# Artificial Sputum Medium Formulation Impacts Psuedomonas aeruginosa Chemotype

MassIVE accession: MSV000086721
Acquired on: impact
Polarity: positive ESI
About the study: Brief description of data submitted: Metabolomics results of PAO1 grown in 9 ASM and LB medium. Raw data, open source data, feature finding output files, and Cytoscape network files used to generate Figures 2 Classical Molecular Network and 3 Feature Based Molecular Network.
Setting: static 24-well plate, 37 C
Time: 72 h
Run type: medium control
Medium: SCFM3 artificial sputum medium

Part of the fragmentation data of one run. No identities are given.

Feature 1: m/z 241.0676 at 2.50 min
m/z: 98.9759,116.9859,138.0923,140.0024,158.9998,204.0118
Rel. Int.: 100,6,4,18,10,7

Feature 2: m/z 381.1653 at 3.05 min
m/z: 69.0354,91.0564,93.0458,121.0387,122.0424,123.0557,133.1012,136.0623,139.0506,140.0515,275.1753,335.0935,363.1539,381.1694
Rel. Int.: 5,4,5,22,6,9,7,10,100,16,5,4,8,31

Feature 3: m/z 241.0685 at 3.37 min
m/z: 98.9763,99.9802,112.9955,116.9883,140.0044,158.9964,160.9887,161.0079
Rel. Int.: 100,4,5,10,7,12,4,5

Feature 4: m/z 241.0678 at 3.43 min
m/z: 98.9762,116.9863,140.0025,159.0012
Rel. Int.: 100,11,11,6

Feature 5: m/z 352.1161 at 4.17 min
m/z: 98.9752,101.0590,130.9782,131.0320,136.0715,139.0493,143.0827,154.9435,156.0763,160.9939,175.9562,184.0744,192.1042,215.1216,220.1047,230.0765,234.0506,238.0851,256.1356,258.0366,260.9172,295.1580,324.0986,325.0745,332.1004,352.1150
Rel. Int.: 11,5,5,6,5,8,5,5,6,8,6,6,5,5,8,6,6,9,5,7,6,5,7,5,6,100

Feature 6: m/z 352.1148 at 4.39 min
m/z: 93.0446,110.0731,110.9765,124.0579,136.0638,137.0594,138.1249,139.0488,140.8953,157.0200,161.0298,163.0179,184.0713,215.0773,232.0624,233.0510,235.0462,235.1961,241.1213,242.1239,254.0834,260.1012,275.0494,295.1917,306.0938,306.1194,308.1320,312.1253,329.3432,334.1087,335.1062,350.1006,352.1158
Rel. Int.: 11,10,6,5,6,5,6,20,6,7,5,5,11,5,5,7,4,5,5,6,5,5,5,7,10,7,5,8,5,32,6,5,100

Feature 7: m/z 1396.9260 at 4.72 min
m/z: 412.2856,413.2885,430.2961,431.2999,448.3064,449.3097,466.3172,467.3206,468.3238,931.6255,932.6287,933.6328
Rel. Int.: 28,8,47,12,36,10,100,25,4,30,16,5

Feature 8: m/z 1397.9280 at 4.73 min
m/z: 412.2849,413.2866,430.2949,431.2984,448.3056,449.3086,466.3160,467.3192,468.3230,931.6230,932.6257,933.6292
Rel. Int.: 32,10,53,14,39,12,100,28,5,27,17,5

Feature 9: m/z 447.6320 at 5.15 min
m/z: 136.0615,212.1098,268.0977,269.1018,280.0646,286.1094,298.0762,299.0785,305.0826,307.0794,314.0872,315.0920,316.0858,316.1113,324.0583,342.0618
Rel. Int.: 5,5,100,13,32,4,13,6,80,5,80,5,8,5,7,5

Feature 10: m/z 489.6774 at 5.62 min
m/z: 268.0962,269.0997,298.0773,305.0816,314.0857,319.0961,328.1010,333.1115,334.1158,342.1171,343.1196,370.0990,489.6782
Rel. Int.: 26,4,5,14,15,28,29,100,10,74,7,7,12

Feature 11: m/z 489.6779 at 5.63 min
m/z: 268.0972,280.0656,305.0809,314.0856,319.0972,328.1022,333.1118,334.1152,342.1173,343.1212,370.1017,388.1074,489.6792
Rel. Int.: 29,5,15,14,39,28,100,12,77,7,5,5,10

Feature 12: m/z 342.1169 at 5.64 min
m/z: 98.9854,104.9962,110.0731,113.0564,153.0233,161.1379,181.0401,184.1140,186.2213,187.2199,201.8481,209.9687,212.0706,212.1123,213.1148,221.0896,237.1049,240.0936,240.2334,268.0966,269.1006,280.0667,284.0944,290.0524,295.0233,300.0554,313.0764,313.1247,314.0944,314.1410,326.0446,327.0794,333.6894,340.3582
Rel. Int.: 8,5,6,4,5,5,4,4,14,5,4,4,5,13,5,4,4,5,8,100,10,4,7,5,5,4,4,7,4,4,11,4,6,20

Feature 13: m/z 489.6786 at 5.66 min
m/z: 268.0970,269.1000,280.0643,298.0766,305.0819,314.0859,319.0967,328.1021,333.1124,334.1154,342.1173,343.1218,370.0970,489.6782
Rel. Int.: 33,5,4,5,17,16,30,28,100,11,64,8,4,15

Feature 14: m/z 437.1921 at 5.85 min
m/z: 135.0045,137.0221,157.0650,158.9745,163.1099,184.0723,202.1250,208.1158,210.0746,214.0439,248.0049,260.1720,273.1099,289.1443,302.1284,303.1196,319.7037,333.9869,381.1595,437.1921
Rel. Int.: 2,3,2,2,2,11,2,2,3,2,2,2,2,2,2,3,3,3,2,100

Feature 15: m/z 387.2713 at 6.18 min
m/z: 115.0769,130.1003,131.0827,133.0656,140.0656,153.0603,170.0448,180.1746,181.0843,190.9955,196.1295,242.1982,248.0276,291.0912,302.8734,371.0114,387.2715
Rel. Int.: 3,3,3,3,4,3,4,3,4,4,4,3,3,3,2,3,100

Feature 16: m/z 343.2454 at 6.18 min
m/z: 81.0741,83.0892,99.0466,104.9931,109.0429,110.9751,115.0371,115.0721,118.9186,135.0837,144.1015,154.1313,155.1443,169.1263,176.1192,179.0796,187.2264,202.2127,212.0636,215.1304,223.0744,223.1191,223.9851,228.0157,240.2301,246.1493,248.0302,311.0956,343.2457
Rel. Int.: 7,6,4,4,5,4,4,4,4,4,5,4,8,5,6,4,4,5,4,5,4,4,5,4,7,5,4,7,100

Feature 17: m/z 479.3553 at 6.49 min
m/z: 126.0929,157.0708,165.0661,184.0737,296.2954,297.2949,327.9930,476.8025
Rel. Int.: 4,4,5,6,100,24,4,5

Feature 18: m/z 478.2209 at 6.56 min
m/z: 72.0859,86.0980,95.0861,122.0375,123.0397,210.0807,237.1143,253.0911,259.0973,268.0247,279.1613,279.2402,296.2523,296.2942,319.2122,329.1950,335.1090,339.2899,352.1001,364.1750,366.1425,384.2735,393.9623,419.1801,431.1780,433.1709,450.1874,478.2193
Rel. Int.: 4,3,7,4,2,3,3,3,3,2,3,3,3,5,3,2,3,2,3,3,2,2,3,3,3,3,5,100

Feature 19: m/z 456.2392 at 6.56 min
m/z: 172.0604,184.0752,392.1866,393.1880,410.1957,411.1983
Rel. Int.: 5,5,79,11,100,9

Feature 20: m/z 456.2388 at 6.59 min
m/z: 105.0348,136.0734,200.0957,211.0970,328.1791,392.1857,393.1869,410.1966,411.1960,412.1993,429.2216
Rel. Int.: 4,4,4,5,5,100,11,84,12,8,4

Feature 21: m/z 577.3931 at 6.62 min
m/z: 120.0815,135.1180,145.1013,150.0638,152.0664,171.0993,184.0719,192.1275,195.9749,196.0612,230.0957,232.0632,273.1280,274.0630,275.0911,279.0454,279.1213,291.0319,318.2479,321.2206,332.7605,413.2953,427.8133,438.1156,496.3179,498.9698,512.2692,525.8976,526.9006,573.3592,575.4232,577.3928
Rel. Int.: 3,3,3,3,2,3,4,3,2,3,3,5,4,3,2,3,3,3,3,2,3,3,3,2,3,3,3,9,6,3,3,100

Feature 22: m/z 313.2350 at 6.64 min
m/z: 126.0914,133.1022,135.0815,140.0390,155.0707,161.1338,162.0585,171.8521,172.2052,175.0637,186.9850,187.2264,191.0868,210.0812,211.0825,240.1005,242.1248,261.0747,268.0983,270.1861,313.2350
Rel. Int.: 5,7,5,5,5,4,5,4,5,6,4,4,6,9,8,5,4,4,13,4,100

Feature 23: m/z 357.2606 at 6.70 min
m/z: 106.0846,111.0825,125.0609,141.0913,142.0767,147.1160,148.0951,155.1451,177.1253,184.0687,201.1321,240.1000,256.9647,259.1750,296.2929,297.2946,307.2361,310.3290,314.3466,320.0948,338.3521,357.2594
Rel. Int.: 5,7,6,4,4,5,4,4,4,6,7,5,6,4,11,6,4,4,4,4,4,100

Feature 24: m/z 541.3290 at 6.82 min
m/z: 104.1075,146.9822,240.0994,339.2899,441.2364,485.2636,486.2682,504.3404,541.3312
Rel. Int.: 52,28,4,16,6,100,21,5,5

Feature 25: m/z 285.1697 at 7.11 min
m/z: 94.9381,105.0703,118.9991,120.0489,121.0139,122.0124,122.9905,130.0840,137.0076,153.0021,159.9530,172.1698,175.0166,176.0525,186.0599,203.0920,268.0975,283.2262
Rel. Int.: 5,5,11,4,100,9,5,6,40,10,5,4,6,4,11,6,7,4

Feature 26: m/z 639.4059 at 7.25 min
m/z: 127.1169,129.1054,184.0732,204.1014,210.0793,227.1841,228.1553,265.2707,271.1129,283.0299,288.1571,311.2549,330.0695,336.1147,336.2068,359.2396,382.1551,391.1668,441.2742,454.2395,553.3164,563.1475,639.4066
Rel. Int.: 3,2,10,4,4,2,2,2,2,2,3,2,3,3,2,3,2,3,3,2,3,2,100

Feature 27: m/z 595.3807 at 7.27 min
m/z: 86.0955,136.9340,137.0577,186.0862,210.0764,229.1964,232.0639,234.0116,238.8580,248.0618,261.1634,265.2782,270.9807,276.0917,278.9397,310.3010,311.3145,312.1262,324.3311,327.3372,328.0873,329.1574,330.0953,332.0658,335.1108,352.2675,444.9296,446.9977,523.1402,580.4144,595.3823
Rel. Int.: 3,2,2,1,2,2,2,2,2,2,2,1,2,2,2,1,1,2,1,1,1,1,2,2,2,2,2,2,1,1,100

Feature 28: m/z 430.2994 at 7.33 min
m/z: 71.0897,83.0921,88.0434,100.0378,102.0395,103.0391,104.9918,119.0678,120.0499,130.0330,133.0875,148.0427,149.0462,149.1360,150.0380,171.0665,232.0619,233.0786,240.0278,256.1232,285.0712,310.3052,311.2679,311.2943,312.2960,325.3334,428.2473
Rel. Int.: 4,5,8,5,45,5,5,4,8,7,5,100,4,4,7,5,6,5,5,5,4,4,5,66,5,7,4

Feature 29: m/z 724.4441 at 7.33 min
m/z: 184.0731,185.0773,222.0897,282.1079,341.1219,425.2185,566.3058,582.3043
Rel. Int.: 100,10,19,4,13,5,4,6

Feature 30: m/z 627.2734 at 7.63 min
m/z: 128.0753,209.0824,211.1006,239.0954,242.1161,259.0941,265.0724,266.0829,267.0858,268.0995,269.0993,270.1123,310.1101,312.1231,313.1266,314.1376,315.1460,525.8936,526.8975,543.9192,579.2206,581.2286,582.2319,627.2704
Rel. Int.: 4,6,18,5,11,4,5,13,9,24,6,28,5,100,14,39,13,14,4,5,5,48,22,40

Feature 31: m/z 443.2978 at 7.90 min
m/z: 69.0746,85.1030,103.0487,127.1116,140.9664,167.0117,202.9966,210.0807,214.1131,221.1221,232.0607,242.8972,250.9840,254.0409,295.2177,311.2984,344.2625,355.1373,389.3413,397.3188,443.2989
Rel. Int.: 8,4,5,4,5,4,4,4,4,4,10,5,5,4,4,14,5,5,5,4,100

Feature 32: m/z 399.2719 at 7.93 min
m/z: 78.8820,81.0726,98.0948,107.0857,111.0447,139.0051,140.9030,173.9886,179.0712,210.0813,248.1041,264.2744,297.2884,312.2967,319.1977,340.0401,357.1472,358.1523,379.3217,399.2711
Rel. Int.: 4,6,4,4,3,4,4,4,4,4,3,4,4,4,3,4,6,3,4,100

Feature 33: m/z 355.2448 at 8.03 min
m/z: 84.0836,116.0331,125.0011,138.0895,140.0705,141.0784,143.0826,176.1525,185.0786,196.1734,210.0757,210.1991,297.0896,317.1808,355.2454
Rel. Int.: 8,8,6,5,6,8,6,6,7,7,15,6,6,7,100

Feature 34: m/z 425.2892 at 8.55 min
m/z: 123.0798,149.0234,159.0229,161.1320,164.0808,189.0135,201.1240,211.1017,221.0592,225.0775,249.1515,301.1445,317.1509,340.1654,378.2071,379.2073,409.7348,425.2881
Rel. Int.: 5,7,6,7,6,13,8,7,6,6,6,16,5,7,10,5,8,100

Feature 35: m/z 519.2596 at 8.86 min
m/z: 111.0810,127.0758,139.0417,149.0219,156.9958,211.1306,232.0605,233.0688,238.1450,253.1426,255.2337,259.0782,261.1682,272.1838,282.2780,283.2578,293.0541,302.1798,311.1113,313.2730,336.1223,363.1702,385.2357,447.2884,519.2598
Rel. Int.: 6,8,8,5,9,5,6,6,7,6,5,7,6,7,5,7,6,6,7,5,6,8,6,6,100

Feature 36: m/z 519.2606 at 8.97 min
m/z: 87.9763,129.0677,147.0242,165.1228,174.9820,184.0705,199.1386,210.0866,237.1060,245.0972,247.1347,250.1137,251.0471,253.8948,260.1743,266.1710,284.3024,291.2273,355.1632,364.1757,413.1634,416.9284,460.4305,463.3365,477.3208,481.3398,484.5088,508.8172,517.2186,517.2755,519.2601
Rel. Int.: 3,3,5,3,3,5,3,3,3,3,3,3,5,3,4,4,3,3,3,4,3,3,3,3,3,3,3,3,4,3,100

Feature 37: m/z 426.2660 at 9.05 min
m/z: 125.1042,211.0999,237.1083,312.1213,313.1237,380.2218,381.2262,382.2225,424.4959
Rel. Int.: 5,5,5,15,7,100,22,7,5

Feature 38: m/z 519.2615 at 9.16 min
m/z: 83.0862,104.9943,109.0988,111.0460,159.1156,162.9059,171.1051,171.1362,175.0737,185.0801,209.9660,210.0800,216.9626,227.1032,227.1288,232.0670,245.1444,269.0063,282.1722,291.2279,307.1065,313.2702,323.0505,331.0840,332.0916,332.2550,382.1398,403.3348,480.2654,517.3828,519.2606
Rel. Int.: 3,2,2,2,3,4,2,2,2,2,2,3,2,3,5,4,3,2,3,2,2,3,2,5,2,2,2,2,4,2,100

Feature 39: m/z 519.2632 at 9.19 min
m/z: 80.9576,105.0719,128.0345,148.0612,149.0279,157.0850,171.1010,184.0712,191.0694,192.1065,210.0846,225.0538,227.1302,232.0629,246.1367,252.1052,254.1113,259.1751,264.2667,269.0198,294.7931,301.1962,302.1420,313.2766,347.1223,359.1868,363.1718,364.1848,427.1982,427.3219,439.2299,480.2706,483.3779,484.3731,517.3708,519.2612
Rel. Int.: 4,3,2,2,3,3,3,5,3,3,4,3,11,4,2,2,2,3,2,2,4,3,3,4,3,3,2,3,2,3,3,8,4,3,4,100

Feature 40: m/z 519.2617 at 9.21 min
m/z: 97.1008,107.0514,111.0461,125.0979,126.0311,131.0699,135.0029,135.0213,139.1110,151.1477,162.9058,162.9555,165.0906,171.0993,184.0731,184.8857,193.0820,227.1237,232.0605,245.1422,270.3177,271.1493,292.0829,299.0575,364.1778,375.1895,381.3051,399.1882,441.3342,449.3277,480.2540,481.2570,483.3722,484.3692,517.3638,519.2620
Rel. Int.: 2,2,2,2,2,3,2,2,2,2,6,2,2,5,2,2,5,3,2,2,2,2,2,2,3,2,3,2,2,2,2,2,3,3,6,100
